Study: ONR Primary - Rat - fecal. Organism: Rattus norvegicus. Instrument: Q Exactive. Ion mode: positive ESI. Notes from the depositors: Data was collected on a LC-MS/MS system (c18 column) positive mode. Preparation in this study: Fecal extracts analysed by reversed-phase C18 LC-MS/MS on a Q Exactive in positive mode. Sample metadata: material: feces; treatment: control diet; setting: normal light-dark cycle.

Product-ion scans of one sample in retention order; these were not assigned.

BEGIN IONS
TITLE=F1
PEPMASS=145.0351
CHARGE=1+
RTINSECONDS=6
62.929 4
84.960 63
85.963 3
97.008 3
102.970 10
103.956 6
104.009 3
121.966 37
122.019 100
126.956 6
END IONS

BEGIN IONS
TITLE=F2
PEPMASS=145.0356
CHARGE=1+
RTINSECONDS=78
61.011 11
62.929 3
72.081 3
84.960 61
97.008 8
102.970 10
104.009 2
120.981 2
121.966 23
122.019 100
END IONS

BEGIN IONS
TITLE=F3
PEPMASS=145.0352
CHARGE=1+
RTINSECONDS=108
62.930 2
72.081 3
84.960 53
86.097 3
97.008 5
102.970 9
120.981 5
121.966 20
122.019 100
126.955 2
END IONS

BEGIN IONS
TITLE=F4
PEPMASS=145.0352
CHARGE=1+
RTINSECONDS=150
62.929 6
72.081 2
84.960 53
97.008 8
102.970 6
103.956 5
104.009 2
121.966 35
122.019 100
END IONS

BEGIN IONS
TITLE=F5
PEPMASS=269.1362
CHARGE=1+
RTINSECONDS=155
50.053 3
51.921 5
53.919 4
89.048 5
133.908 5
173.906 7
208.098 6
269.136 100
END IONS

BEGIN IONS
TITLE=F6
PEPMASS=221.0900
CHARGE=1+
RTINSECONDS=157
90.977 10
105.070 2
119.049 3
119.085 3
145.119 3
161.071 57
175.088 5
175.111 3
183.049 3
221.093 100
END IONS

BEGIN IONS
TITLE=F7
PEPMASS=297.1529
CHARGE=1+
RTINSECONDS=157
83.022 7
84.960 9
86.096 10
148.051 6
158.928 10
194.116 65
204.933 23
214.918 11
232.928 68
237.121 85
250.938 42
297.154 100
END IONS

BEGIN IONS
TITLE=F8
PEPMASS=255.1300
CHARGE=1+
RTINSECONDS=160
50.944 5
66.046 6
75.891 6
83.063 6
84.960 7
125.078 7
158.928 9
176.938 13
195.099 100
204.933 8
232.928 27
255.129 9
END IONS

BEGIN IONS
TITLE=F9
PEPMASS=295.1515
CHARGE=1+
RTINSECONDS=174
127.906 6
249.164 26
277.142 8
295.149 100
END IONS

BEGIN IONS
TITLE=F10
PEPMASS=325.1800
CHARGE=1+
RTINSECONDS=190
58.044 2
67.043 3
107.004 3
125.898 3
146.058 20
164.070 4
184.073 4
202.084 100
203.085 5
247.147 5
265.158 7
END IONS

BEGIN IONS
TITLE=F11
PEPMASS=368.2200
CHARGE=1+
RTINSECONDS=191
76.955 21
109.101 22
239.083 100
END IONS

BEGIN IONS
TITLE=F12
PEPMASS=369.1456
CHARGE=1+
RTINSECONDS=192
140.848 3
163.076 3
187.046 2
239.083 16
261.061 3
369.146 100
END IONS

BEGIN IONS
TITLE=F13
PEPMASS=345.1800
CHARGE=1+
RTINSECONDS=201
70.065 4
78.951 3
103.881 3
110.122 4
178.084 6
190.084 21
202.084 5
204.178 3
281.031 4
281.070 17
327.167 100
328.172 7
345.176 69
END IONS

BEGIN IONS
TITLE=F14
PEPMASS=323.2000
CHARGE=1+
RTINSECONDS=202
93.070 4
95.086 3
107.086 4
108.081 73
139.076 3
156.103 10
161.134 3
166.087 4
168.102 100
169.106 3
180.102 17
245.166 4
259.169 3
305.178 5
END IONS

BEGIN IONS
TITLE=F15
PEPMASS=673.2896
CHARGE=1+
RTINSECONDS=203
55.055 2
180.102 2
271.144 4
285.159 7
343.165 35
344.173 100
345.177 13
469.253 2
548.206 2
673.290 4
END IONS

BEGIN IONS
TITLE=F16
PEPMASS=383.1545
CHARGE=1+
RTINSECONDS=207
86.097 4
115.014 4
164.071 8
179.850 5
180.855 6
182.082 9
197.136 5
226.045 98
306.728 5
351.132 6
365.193 5
383.156 100
END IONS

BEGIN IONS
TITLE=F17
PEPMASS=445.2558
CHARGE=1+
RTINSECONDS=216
81.070 11
82.976 6
93.070 9
95.086 9
96.900 6
109.102 11
111.080 7
123.080 7
145.101 9
161.133 7
313.213 8
427.288 22
441.893 7
445.251 100
END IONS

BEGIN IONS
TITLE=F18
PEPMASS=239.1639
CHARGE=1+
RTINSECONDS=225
71.086 7
95.086 14
97.065 42
99.081 11
109.101 12
113.060 36
119.086 14
125.060 24
127.112 17
161.133 13
177.128 6
193.159 100
221.154 68
239.162 72
END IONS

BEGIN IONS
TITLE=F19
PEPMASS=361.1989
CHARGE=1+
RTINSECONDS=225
319.189 12
343.150 4
361.199 100
END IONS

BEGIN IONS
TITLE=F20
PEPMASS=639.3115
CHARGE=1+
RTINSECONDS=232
212.066 62
213.070 3
224.066 98
225.069 3
337.150 8
345.155 100
346.159 10
389.145 55
390.148 3
470.238 21
514.230 50
515.233 6
639.313 10
END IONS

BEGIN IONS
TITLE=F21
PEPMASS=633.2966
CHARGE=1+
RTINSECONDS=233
91.913 20
140.069 5
236.061 4
312.871 4
383.127 100
384.133 6
401.137 54
414.905 4
508.213 40
633.287 13
END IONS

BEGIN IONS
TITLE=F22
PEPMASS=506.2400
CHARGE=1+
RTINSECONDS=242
80.915 5
131.157 5
171.092 31
258.134 5
329.362 8
401.199 8
465.215 31
483.227 100
END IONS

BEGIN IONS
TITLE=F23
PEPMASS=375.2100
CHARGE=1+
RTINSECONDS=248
91.912 6
93.070 5
95.085 5
105.070 7
109.101 5
112.923 6
147.118 6
163.112 5
198.834 5
214.170 6
226.934 5
356.265 10
357.204 11
375.214 100
END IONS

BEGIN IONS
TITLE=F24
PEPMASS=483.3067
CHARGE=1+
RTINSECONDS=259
91.912 4
109.101 4
171.118 4
178.067 3
287.175 4
315.170 13
483.312 100
END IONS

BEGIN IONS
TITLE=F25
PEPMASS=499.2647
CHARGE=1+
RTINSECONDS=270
52.068 11
83.067 11
90.977 91
319.934 14
367.729 13
431.276 49
453.259 100
END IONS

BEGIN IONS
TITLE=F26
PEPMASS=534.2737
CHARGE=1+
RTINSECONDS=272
62.985 6
79.105 8
154.009 7
177.918 7
203.079 7
304.223 8
330.669 7
362.233 38
429.232 33
447.243 100
448.245 8
465.254 69
511.259 54
END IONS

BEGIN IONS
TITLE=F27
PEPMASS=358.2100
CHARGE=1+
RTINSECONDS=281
81.070 12
91.911 6
95.086 8
107.086 9
119.086 7
133.101 10
134.105 7
135.117 8
149.131 7
159.117 12
168.040 6
339.196 7
341.174 13
358.207 100
END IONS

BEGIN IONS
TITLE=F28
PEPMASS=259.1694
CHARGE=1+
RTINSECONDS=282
55.055 19
69.070 38
81.070 33
83.086 21
95.086 19
97.101 22
109.102 8
131.086 18
157.102 22
213.164 47
215.119 13
224.124 21
241.196 7
259.172 100
END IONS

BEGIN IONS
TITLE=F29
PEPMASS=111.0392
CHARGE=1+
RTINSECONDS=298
55.018 2
55.055 5
56.965 10
70.065 4
70.942 15
72.937 3
77.999 10
79.018 3
87.004 100
88.004 31
88.953 5
94.066 3
96.009 10
97.010 12
END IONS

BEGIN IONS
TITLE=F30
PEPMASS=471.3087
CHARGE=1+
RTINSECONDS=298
55.055 6
63.883 5
81.070 8
91.913 7
94.949 5
95.086 10
109.101 10
121.101 8
149.097 9
340.163 6
422.786 6
431.281 9
453.303 7
471.305 100
END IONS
